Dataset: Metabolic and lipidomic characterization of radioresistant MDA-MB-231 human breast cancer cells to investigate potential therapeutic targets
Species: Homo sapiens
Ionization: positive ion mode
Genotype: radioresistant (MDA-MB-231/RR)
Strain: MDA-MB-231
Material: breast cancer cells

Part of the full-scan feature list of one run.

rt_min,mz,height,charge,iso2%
0.05,1035.3,3.1e4,-,-
0.05,608.0,2.7e4,-,-
0.05,629.0,2.5e4,-,-
0.05,921.1,2.4e4,-,-
0.05,984.3,2.3e4,-,-
0.05,1040.1,2.1e4,-,-
0.05,806.7,2.0e4,-,-
0.05,563.1,4.1e4,1,-
0.05,612.6,2.1e4,-,-
0.05,830.8,2.1e4,-,-
0.06,611.1,4.0e4,-,-
0.06,821.1,2.8e4,-,-
0.06,617.0,2.6e4,-,-
0.06,718.4,2.4e4,-,-
0.06,718.6,2.9e4,-,-
0.06,797.5,2.3e4,-,-
0.06,614.9,2.3e4,-,-
0.06,607.3,2.2e4,-,-
0.06,617.0,2.1e4,-,-
0.06,563.5,3.0e4,-,-
0.06,598.8,2.1e4,-,-
0.06,779.4,2.0e4,-,-
0.06,1058.2,2.0e4,-,-
0.06,782.4,3.3e4,-,-
0.06,832.3,2.8e4,-,-
0.06,576.3,2.8e4,-,-
0.06,734.6,2.6e4,-,-
0.06,798.7,2.5e4,-,-
0.06,744.5,2.4e4,-,-
0.06,1038.1,2.2e4,-,-
0.06,1168.6,2.2e4,1,-
0.06,730.5,2.2e4,-,-
0.06,1041.6,2.1e4,-,-
0.06,628.0,2.0e4,-,-
0.06,746.8,2.6e4,-,-
0.06,775.4,2.6e4,-,-
0.06,1042.0,2.1e4,-,-
0.06,686.9,2.1e4,-,-
0.07,985.3,3.2e4,-,-
0.07,1168.7,2.2e4,1,-
